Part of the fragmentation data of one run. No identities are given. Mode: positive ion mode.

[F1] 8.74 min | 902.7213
293.2105 : 203; 575.5023 : 589; 603.4596 : 93; 605.4767 : 615; 629.4771 : 1000; 631.4907 : 100; 867.7064 : 108; 885.7100 : 210

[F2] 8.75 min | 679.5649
175.1489 : 74; 293.2121 : 281; 311.2261 : 191; 369.3509 : 1000; 511.2389 : 52; 581.5367 : 98; 644.5695 : 161; 661.6357 : 89; 679.5593 : 362

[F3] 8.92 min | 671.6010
264.2688 : 155; 342.2952 : 66; 370.3423 : 300; 411.3570 : 163; 412.3492 : 72; 425.3680 : 101; 426.3676 : 166; 440.3895 : 224; 453.4012 : 76; 454.3825 : 133; 482.4221 : 77; 636.5845 : 562; 636.6240 : 135; 671.6044 : 1000

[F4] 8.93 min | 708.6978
59.0628 : 120; 409.3276 : 365; 411.3460 : 567; 435.3448 : 259; 437.3607 : 86; 463.3795 : 223; 491.4100 : 209; 519.4418 : 160; 521.4573 : 59; 547.4722 : 143; 575.5031 : 332; 603.5292 : 108; 632.6372 : 36; 708.6915 : 1000

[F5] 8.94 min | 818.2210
221.0833 : 26; 281.0485 : 64; 295.1079 : 29; 355.0703 : 202; 356.0690 : 20; 415.0535 : 26; 429.0830 : 29; 429.1023 : 50; 523.4567 : 22; 672.6391 : 22; 758.5537 : 29; 801.6816 : 75; 801.7117 : 51; 818.2209 : 1000

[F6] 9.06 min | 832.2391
147.0653 : 30; 207.0317 : 33; 221.0838 : 122; 266.9987 : 48; 281.0509 : 213; 341.0176 : 87; 355.0696 : 499; 400.9843 : 29; 415.0367 : 83; 429.0882 : 122; 503.1075 : 124; 577.1260 : 62; 815.2137 : 38; 832.2388 : 1000

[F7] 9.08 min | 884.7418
184.0734 : 33; 523.4705 : 29; 573.4910 : 48; 575.5065 : 72; 585.4623 : 25; 587.4697 : 71; 599.5104 : 30; 601.5210 : 53; 611.4656 : 131; 613.4892 : 26; 849.6909 : 33; 849.7238 : 30; 867.7085 : 286; 884.7382 : 1000

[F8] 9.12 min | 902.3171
88.1123 : 321; 313.2719 : 18; 575.5043 : 124; 577.5146 : 18; 587.4638 : 30; 603.4550 : 20; 605.4605 : 33; 605.4829 : 27; 629.4850 : 115; 771.6294 : 25; 867.7195 : 119; 885.7014 : 29; 885.7400 : 34; 902.3179 : 1000

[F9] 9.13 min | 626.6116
264.2694 : 10; 339.3029 : 8; 340.2902 : 6; 369.3619 : 6; 566.8048 : 7; 609.5844 : 20; 626.6123 : 1000

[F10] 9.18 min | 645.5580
147.1153 : 47; 161.1311 : 71; 183.2139 : 42; 277.2146 : 86; 367.3385 : 169; 369.3517 : 1000; 645.5638 : 978

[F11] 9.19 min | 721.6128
370.3602 : 68; 451.2268 : 90; 580.5419 : 170; 686.6144 : 185; 721.6166 : 1000

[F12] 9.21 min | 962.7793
599.5012 : 106; 601.5198 : 407; 623.5058 : 88; 625.5196 : 193; 645.4944 : 68; 927.7397 : 1000

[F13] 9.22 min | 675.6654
360.3517 : 528; 640.6266 : 1000; 658.6340 : 41; 675.6639 : 182

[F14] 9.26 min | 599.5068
79.0540 : 8; 81.0740 : 12; 317.2409 : 58; 317.2598 : 8; 339.3212 : 24; 347.1755 : 167; 347.2028 : 24; 403.2421 : 130; 459.2860 : 9; 459.2967 : 70; 543.4722 : 30; 599.5025 : 1000

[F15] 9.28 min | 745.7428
88.0771 : 39; 88.1133 : 549; 687.5495 : 36; 745.7382 : 1000

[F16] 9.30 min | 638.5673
268.2967 : 101; 269.2977 : 263; 369.3833 : 198; 603.5297 : 51; 603.5870 : 202; 620.6601 : 539; 620.7135 : 154; 621.3110 : 1000; 621.6176 : 51; 621.6545 : 103

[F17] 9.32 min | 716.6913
59.0623 : 171; 711.5448 : 9; 716.6932 : 1000

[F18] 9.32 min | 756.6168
337.2406 : 656; 360.3570 : 79; 397.2947 : 93; 636.5392 : 51; 696.5856 : 1000

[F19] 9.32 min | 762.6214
463.3774 : 438; 465.3944 : 1000; 467.4073 : 54; 489.3922 : 45; 491.4091 : 432; 517.4277 : 129; 519.4413 : 244; 545.4551 : 379; 547.4662 : 81; 573.4852 : 352; 575.5030 : 77; 601.5173 : 472; 680.6209 : 469; 745.6333 : 185

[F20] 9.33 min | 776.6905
88.1124 : 168; 132.1412 : 15; 460.3980 : 19; 463.3615 : 38; 476.3931 : 29; 503.3697 : 30; 505.4023 : 20; 575.5073 : 86; 576.5175 : 21; 591.3536 : 43; 640.6146 : 51; 680.6260 : 58; 759.6210 : 49; 776.6804 : 1000

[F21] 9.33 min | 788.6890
100.1136 : 217; 184.0713 : 433; 369.3514 : 107; 468.4223 : 104; 469.4074 : 95; 491.4042 : 212; 493.4480 : 89; 545.4584 : 336; 571.4824 : 134; 573.4732 : 115; 576.5243 : 96; 603.5261 : 177; 687.5741 : 1000; 771.6176 : 200

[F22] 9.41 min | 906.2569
147.0646 : 16; 207.0312 : 28; 221.0837 : 76; 266.9978 : 23; 281.0505 : 90; 295.1017 : 33; 341.0173 : 111; 355.0693 : 246; 400.9834 : 18; 415.0355 : 27; 429.0876 : 353; 503.1055 : 41; 889.2290 : 32; 906.2555 : 1000

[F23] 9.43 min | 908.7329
221.0831 : 107; 281.0508 : 102; 341.0168 : 123; 355.0696 : 219; 356.0695 : 183; 357.0684 : 195; 429.0881 : 225; 430.0873 : 261; 431.0864 : 284; 432.0871 : 114; 597.4824 : 250; 599.5000 : 223; 891.7098 : 153; 908.7454 : 1000

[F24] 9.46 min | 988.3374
100.1124 : 114; 201.1617 : 27; 285.2264 : 34; 311.2429 : 32; 359.2625 : 41; 627.5162 : 36; 643.4646 : 166; 669.4865 : 404; 907.5177 : 72; 953.7468 : 33; 971.7042 : 36; 971.7438 : 60; 985.5860 : 40; 988.3329 : 1000

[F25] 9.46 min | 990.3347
100.1133 : 123; 102.1283 : 39; 200.1517 : 17; 225.1618 : 14; 281.0560 : 15; 285.2443 : 21; 644.4717 : 90; 670.4863 : 60; 671.4836 : 39; 930.5299 : 56; 954.7815 : 19; 955.7648 : 204; 955.8062 : 104; 990.3333 : 1000

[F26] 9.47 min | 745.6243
59.0640 : 20; 80.9494 : 8; 184.0723 : 16; 369.3480 : 23; 439.3738 : 25; 467.3994 : 19; 495.4126 : 13; 495.4322 : 83; 523.4620 : 14; 604.5449 : 22; 685.5651 : 31; 687.5648 : 31; 745.6221 : 1000

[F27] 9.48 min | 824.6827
264.2673 : 111; 366.3689 : 112; 369.3566 : 197; 479.4169 : 192; 501.3948 : 142; 520.5035 : 275; 525.3930 : 458; 527.3983 : 325; 551.4028 : 92; 601.5180 : 1000; 623.4962 : 292; 764.5554 : 283; 764.5934 : 162; 807.7739 : 111

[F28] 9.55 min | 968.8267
577.5262 : 49; 603.5246 : 42; 604.5283 : 39; 605.5518 : 46; 651.5331 : 157; 933.7870 : 897; 968.8124 : 1000

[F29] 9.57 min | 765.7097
465.3918 : 239; 466.3961 : 379; 467.4087 : 521; 468.4119 : 802; 492.4114 : 260; 493.4233 : 190; 494.4268 : 354; 519.4388 : 384; 520.4427 : 790; 522.4587 : 232; 547.4689 : 404; 548.4744 : 1000; 575.4987 : 143; 576.5061 : 465

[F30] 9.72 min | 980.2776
147.0652 : 11; 207.0318 : 17; 221.0840 : 49; 281.0515 : 113; 295.1030 : 21; 341.0182 : 58; 355.0702 : 113; 369.1214 : 14; 415.0365 : 31; 429.0891 : 164; 503.1086 : 140; 963.2471 : 30; 977.1541 : 10; 980.2772 : 1000

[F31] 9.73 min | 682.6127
243.2135 : 41; 297.2437 : 118; 369.3511 : 1000; 665.5818 : 113; 665.6331 : 40; 682.6116 : 182

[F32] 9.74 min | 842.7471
543.4388 : 92; 545.4559 : 1000; 547.4699 : 322; 571.4713 : 295; 573.4875 : 61; 597.4859 : 98; 599.5026 : 605; 807.6848 : 60; 825.6954 : 444

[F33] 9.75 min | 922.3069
207.0346 : 46; 208.0376 : 41; 221.0840 : 86; 295.0990 : 39; 369.1151 : 105; 370.1093 : 44; 371.1222 : 54; 603.5121 : 37; 604.5264 : 37; 605.5753 : 37; 606.5551 : 64; 621.5680 : 43; 919.7087 : 53; 922.3029 : 1000

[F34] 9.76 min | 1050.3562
88.1133 : 458; 184.0780 : 117; 847.6638 : 252; 997.8116 : 27; 1050.3704 : 1000

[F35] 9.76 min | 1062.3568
100.1100 : 170; 822.6636 : 30; 1062.3434 : 1000

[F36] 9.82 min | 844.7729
545.4532 : 206; 546.4586 : 483; 547.4639 : 840; 548.4722 : 714; 549.4764 : 760; 571.4636 : 137; 572.4716 : 164; 573.4766 : 201; 598.4887 : 394; 599.4935 : 658; 600.5011 : 134; 601.5103 : 195; 603.5245 : 139; 827.7007 : 1000

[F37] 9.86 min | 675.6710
321.3087 : 90; 338.3395 : 327; 360.3375 : 43; 640.6045 : 45; 640.6320 : 316; 658.6502 : 1000; 675.6659 : 239

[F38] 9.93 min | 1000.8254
100.1121 : 125; 150.0700 : 26; 541.3391 : 25; 574.4799 : 51; 670.4708 : 41; 899.6442 : 32; 899.6736 : 80; 900.5838 : 24; 940.6713 : 33; 940.6989 : 63; 965.8422 : 66; 1000.8158 : 1000

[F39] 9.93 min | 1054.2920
207.0316 : 20; 221.0838 : 68; 281.0509 : 111; 295.1024 : 32; 341.0176 : 50; 355.0696 : 222; 369.1213 : 22; 415.0351 : 36; 429.0882 : 141; 503.1062 : 129; 577.1242 : 40; 1037.2689 : 57; 1050.9216 : 16; 1054.2933 : 1000

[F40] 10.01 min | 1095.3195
59.0637 : 25; 849.6827 : 190; 925.7554 : 44; 1095.3315 : 1000

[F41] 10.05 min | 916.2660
88.1125 : 96; 281.0516 : 68; 341.0178 : 90; 355.0726 : 232; 371.0993 : 175; 429.0874 : 77; 445.1180 : 89; 601.5264 : 98; 603.5330 : 439; 604.5368 : 1000; 605.5356 : 539; 898.7681 : 95; 899.7597 : 229; 916.2579 : 296

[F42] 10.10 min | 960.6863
673.5154 : 28; 875.7070 : 694; 878.7195 : 102; 901.7250 : 186; 902.7161 : 293; 902.7521 : 53; 925.7433 : 32; 925.7933 : 103; 943.8010 : 94; 957.7088 : 77; 960.6879 : 1000

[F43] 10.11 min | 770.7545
467.4096 : 63; 468.4115 : 209; 469.4143 : 197; 495.4388 : 263; 496.4419 : 1000; 497.4458 : 931; 523.4747 : 132; 524.4746 : 327; 525.4751 : 515; 551.4976 : 93; 552.5053 : 365; 553.5079 : 524; 580.5403 : 73; 581.5424 : 136

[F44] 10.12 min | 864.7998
88.1135 : 395; 549.4863 : 25; 551.5012 : 98; 575.5072 : 20; 577.5174 : 229; 605.5507 : 41; 847.7338 : 22; 864.7905 : 1000

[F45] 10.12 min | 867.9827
88.1139 : 954; 89.1162 : 365; 549.4888 : 258; 550.4984 : 1000; 551.5330 : 258; 552.4927 : 388; 564.7708 : 131; 578.5253 : 331; 579.5391 : 199; 580.5248 : 497; 587.5018 : 267; 599.5002 : 404; 611.4803 : 136; 864.7266 : 647

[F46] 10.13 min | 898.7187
575.4976 : 56; 576.5031 : 86; 577.5051 : 86; 597.4850 : 119; 598.4897 : 416; 599.4957 : 638; 600.5042 : 666; 601.5096 : 898; 602.5214 : 506; 603.5242 : 555; 624.4991 : 86; 625.5060 : 100; 863.7299 : 143; 881.7485 : 1000

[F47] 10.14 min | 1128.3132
207.0316 : 17; 221.0846 : 55; 281.0511 : 71; 295.1040 : 28; 341.0175 : 42; 355.0700 : 166; 369.1220 : 21; 415.0378 : 20; 429.0886 : 185; 503.1064 : 70; 577.1248 : 23; 651.1447 : 10; 1111.2881 : 62; 1128.3097 : 1000

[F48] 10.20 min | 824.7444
523.4495 : 25; 524.4693 : 55; 525.4803 : 84; 526.4803 : 75; 527.4843 : 46; 548.4718 : 16; 549.4780 : 97; 550.4807 : 101; 551.4871 : 109; 552.5016 : 42; 577.5149 : 47; 578.5173 : 89; 579.5248 : 43; 824.7459 : 1000

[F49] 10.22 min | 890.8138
88.1123 : 107; 264.2673 : 17; 575.5004 : 26; 577.5218 : 93; 579.5344 : 231; 586.5972 : 26; 603.5374 : 29; 617.5030 : 20; 830.7223 : 10; 873.7460 : 54; 890.8068 : 1000

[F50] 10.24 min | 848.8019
548.4740 : 263; 549.4811 : 431; 550.4904 : 493; 551.4958 : 616; 552.5065 : 331; 553.5078 : 356; 573.4866 : 219; 574.4902 : 751; 575.4942 : 1000; 576.5048 : 361; 577.5083 : 465; 602.5204 : 187; 603.5226 : 259; 831.7335 : 317

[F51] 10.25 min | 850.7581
549.4833 : 32; 550.4884 : 53; 551.4992 : 73; 552.5054 : 81; 553.5073 : 59; 574.5003 : 33; 575.4899 : 86; 576.5012 : 134; 577.4976 : 117; 578.5096 : 40; 579.5164 : 31; 605.5410 : 33; 833.7418 : 65; 850.7656 : 1000

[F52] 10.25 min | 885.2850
563.5002 : 814; 564.5054 : 853; 580.8253 : 340; 581.8298 : 180; 586.4887 : 264; 589.5127 : 157; 612.8842 : 257; 626.5098 : 182; 866.8509 : 279; 867.7455 : 166; 867.8382 : 462; 868.7510 : 437; 877.7237 : 612; 885.2879 : 1000

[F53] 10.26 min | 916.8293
88.1132 : 151; 601.5246 : 11; 603.5397 : 36; 605.5451 : 248; 612.6034 : 10; 617.5162 : 10; 899.7690 : 60; 916.8239 : 1000

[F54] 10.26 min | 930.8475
88.1132 : 51; 102.1288 : 119; 575.4980 : 8; 601.5212 : 26; 602.5507 : 13; 603.5264 : 25; 623.5175 : 11; 625.5204 : 13; 648.4906 : 13; 650.6443 : 9; 895.8694 : 19; 905.7645 : 8; 912.8834 : 14; 930.8375 : 1000

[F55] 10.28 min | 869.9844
88.1128 : 192; 236.2370 : 418; 547.5015 : 478; 553.5070 : 320; 597.4717 : 666; 599.5144 : 1000; 855.7593 : 597

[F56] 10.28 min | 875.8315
574.4921 : 204; 575.4962 : 480; 576.5032 : 810; 577.5099 : 975; 578.5150 : 1000; 579.5240 : 421; 580.5270 : 335; 600.5056 : 435; 601.5099 : 838; 602.5137 : 874; 603.5260 : 157; 604.5284 : 137; 840.7372 : 140; 858.7529 : 925

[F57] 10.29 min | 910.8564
563.5029 : 182; 577.5186 : 258; 589.5187 : 1000; 591.5338 : 84; 601.5206 : 137; 611.5009 : 363; 612.6084 : 107; 613.5189 : 187; 623.5014 : 173; 625.5171 : 221; 637.5167 : 199; 651.5320 : 96; 892.8474 : 580; 893.7557 : 555

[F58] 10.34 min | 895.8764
88.1131 : 1000; 89.1159 : 294; 116.1434 : 106; 578.5191 : 139; 579.5248 : 143; 580.5314 : 101; 592.8217 : 69; 827.7124 : 162; 829.7319 : 84; 830.6697 : 99; 860.7150 : 68; 878.7391 : 81; 892.8333 : 86; 892.9640 : 92

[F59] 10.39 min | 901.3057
577.5175 : 268; 578.5208 : 762; 579.5239 : 1000; 580.5281 : 421; 600.5044 : 166; 601.5115 : 403; 602.5178 : 276; 603.5319 : 136; 604.5328 : 125; 626.5195 : 184; 627.5237 : 314; 628.5281 : 146; 883.7697 : 226; 884.7698 : 378

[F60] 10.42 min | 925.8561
287.2354 : 80; 339.2874 : 94; 577.5164 : 119; 578.5195 : 203; 602.5173 : 86; 603.5316 : 559; 604.5352 : 1000; 624.5015 : 117; 625.5151 : 281; 626.5189 : 571; 628.5341 : 132; 651.5310 : 96; 652.5344 : 250; 908.7730 : 590

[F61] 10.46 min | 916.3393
610.8706 : 88; 611.8782 : 701; 612.8848 : 651; 613.8904 : 297; 614.8958 : 34; 916.3378 : 1000

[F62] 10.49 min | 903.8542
578.5152 : 69; 579.5225 : 74; 580.5279 : 52; 600.5058 : 121; 601.5115 : 328; 602.5189 : 636; 603.5242 : 945; 604.5298 : 1000; 605.5402 : 706; 606.5427 : 598; 629.5381 : 96; 630.5446 : 107; 868.7658 : 86; 886.7829 : 563

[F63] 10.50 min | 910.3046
601.5167 : 22; 602.5181 : 39; 604.5438 : 33; 604.8415 : 29; 605.8464 : 140; 606.8431 : 160; 607.8509 : 129; 607.8798 : 27; 608.8635 : 149; 609.8614 : 91; 610.8715 : 109; 611.8714 : 58; 613.9051 : 30; 910.2994 : 1000

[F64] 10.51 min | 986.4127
60.0855 : 7; 88.1135 : 110; 89.1196 : 10; 100.1142 : 16; 102.1278 : 157; 103.1309 : 48; 602.5160 : 15; 604.5201 : 7; 986.4147 : 1000

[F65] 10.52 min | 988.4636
88.1131 : 196; 905.7605 : 65; 906.7547 : 1000

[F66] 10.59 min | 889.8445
576.5085 : 144; 578.5178 : 93; 589.5176 : 492; 590.5195 : 1000; 591.5334 : 415; 592.5352 : 812; 601.5165 : 376; 602.5195 : 778; 603.5328 : 101; 604.5341 : 256; 615.5333 : 97; 616.5373 : 235; 871.8663 : 157; 872.7774 : 206

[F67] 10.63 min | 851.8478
549.4852 : 63; 550.4891 : 112; 551.5015 : 460; 552.5042 : 711; 577.5169 : 641; 578.5201 : 1000; 580.5352 : 64; 606.5507 : 67

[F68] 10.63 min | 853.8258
551.4987 : 179; 552.5033 : 392; 553.5075 : 638; 554.5113 : 478; 577.5147 : 121; 578.5214 : 497; 579.5241 : 1000; 580.5280 : 859; 607.5531 : 45; 608.5609 : 58

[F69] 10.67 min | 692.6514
369.3511 : 443; 370.3547 : 1000; 371.3584 : 649

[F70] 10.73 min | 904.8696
575.5029 : 120; 601.5165 : 118; 602.5206 : 370; 603.5285 : 667; 604.5372 : 771; 605.5411 : 1000; 606.5513 : 343; 607.5566 : 463; 630.5496 : 47; 631.5569 : 149; 887.7910 : 188

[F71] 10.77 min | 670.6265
162.1321 : 46; 190.1721 : 40; 260.2441 : 50; 369.3532 : 169; 370.3563 : 617; 371.3586 : 1000; 372.3596 : 916; 373.3635 : 258; 670.6334 : 781

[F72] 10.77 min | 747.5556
147.1111 : 21; 149.1338 : 11; 161.1331 : 12; 175.1514 : 11; 179.1775 : 14; 273.2564 : 17; 319.1983 : 222; 369.3521 : 260; 379.2113 : 116; 745.1959 : 22; 747.5612 : 1000

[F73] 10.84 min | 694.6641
369.3513 : 433; 370.3549 : 1000; 371.3578 : 645

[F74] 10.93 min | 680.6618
369.3496 : 196; 383.3669 : 1000

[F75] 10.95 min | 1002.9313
88.1120 : 949; 88.1198 : 139; 102.1272 : 1000; 153.0995 : 367

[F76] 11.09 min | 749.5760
161.1310 : 28; 219.2028 : 18; 233.2224 : 38; 321.2093 : 178; 369.3501 : 454; 381.2279 : 219; 395.3157 : 19; 732.5798 : 34; 749.5750 : 1000

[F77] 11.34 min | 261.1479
98.9752 : 1000; 99.9785 : 248; 140.0040 : 212; 140.9640 : 153; 141.0049 : 305; 141.0413 : 148; 159.0312 : 155; 160.0329 : 287; 200.0605 : 123; 200.9851 : 64; 201.0059 : 96; 201.0341 : 96; 219.0105 : 67; 242.9756 : 247

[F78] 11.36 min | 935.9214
549.4872 : 87; 550.4917 : 142; 577.5190 : 426; 578.5222 : 745; 605.5494 : 110; 606.5524 : 267; 633.5791 : 145; 634.5829 : 341; 635.5954 : 420; 636.5995 : 1000; 661.6099 : 367; 662.6160 : 962; 664.6350 : 100; 690.6494 : 89

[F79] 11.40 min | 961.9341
575.5020 : 467; 576.5057 : 710; 603.5329 : 400; 604.5363 : 726; 659.5969 : 154; 660.5972 : 389; 661.6130 : 379; 662.6158 : 920; 663.6251 : 477; 664.6306 : 1000; 687.6276 : 327; 688.6315 : 881; 690.6485 : 77; 944.8721 : 84

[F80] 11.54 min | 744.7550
125.1304 : 26; 184.0727 : 40; 279.2349 : 35; 447.4948 : 291; 464.5208 : 57; 603.5317 : 73; 615.6006 : 26; 709.5283 : 28; 727.7319 : 626; 744.7601 : 1000

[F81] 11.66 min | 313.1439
91.0548 : 807; 105.0296 : 114; 149.0233 : 1000; 187.0314 : 51; 205.0851 : 290; 239.0722 : 53; 269.0327 : 197; 296.1972 : 40; 313.1432 : 424

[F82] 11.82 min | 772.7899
279.2283 : 41; 475.5240 : 390; 492.5434 : 36; 755.7647 : 836; 772.7880 : 1000

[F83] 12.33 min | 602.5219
88.1129 : 481; 212.1143 : 23; 525.2096 : 46; 602.5176 : 1000

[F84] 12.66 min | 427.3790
88.1137 : 90; 102.1289 : 73; 121.1024 : 80; 139.1104 : 213; 185.1160 : 1000; 262.9784 : 293; 315.2568 : 139; 323.0221 : 65; 324.3272 : 65; 344.9801 : 336; 345.2422 : 67; 367.1649 : 46; 410.2844 : 146; 427.3785 : 834

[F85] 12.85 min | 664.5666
369.3499 : 238; 377.2534 : 120; 440.1972 : 48; 495.2593 : 93; 496.2631 : 109; 496.2845 : 48; 552.3325 : 163; 563.4000 : 113; 577.4255 : 270; 608.3942 : 238; 629.5331 : 981; 647.4352 : 205; 647.5486 : 242; 664.5742 : 1000

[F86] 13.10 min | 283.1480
64.9773 : 53; 96.9507 : 109; 102.9687 : 657; 114.9612 : 1000; 162.9874 : 318; 163.0252 : 446; 171.0223 : 335; 181.9810 : 46; 182.0857 : 50; 222.9696 : 99; 223.0470 : 152; 223.0792 : 134; 227.0829 : 222; 283.1512 : 742

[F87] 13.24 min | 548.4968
107.0493 : 189; 149.0591 : 409; 163.1111 : 71; 167.0694 : 223; 313.2320 : 66; 419.3519 : 857; 475.4137 : 981; 489.2495 : 68; 531.3570 : 60; 531.4139 : 56; 531.4731 : 102; 548.5021 : 1000

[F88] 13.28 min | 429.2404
88.1132 : 32; 102.1298 : 50; 103.1318 : 24; 165.0883 : 14; 264.9793 : 31; 308.9557 : 53; 308.9723 : 10; 324.9334 : 15; 341.0138 : 36; 368.9516 : 16; 368.9781 : 21; 383.3317 : 22; 383.3552 : 16; 429.2393 : 1000

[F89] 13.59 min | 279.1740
98.9757 : 1000; 149.0225 : 329; 158.9948 : 302; 159.0319 : 680; 201.0456 : 134; 219.0530 : 164; 219.0894 : 160

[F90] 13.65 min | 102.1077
58.0680 : 187; 60.0473 : 1000; 60.0836 : 465; 74.0981 : 128

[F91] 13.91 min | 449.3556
59.0628 : 1000

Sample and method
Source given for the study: Homo sapiens
Data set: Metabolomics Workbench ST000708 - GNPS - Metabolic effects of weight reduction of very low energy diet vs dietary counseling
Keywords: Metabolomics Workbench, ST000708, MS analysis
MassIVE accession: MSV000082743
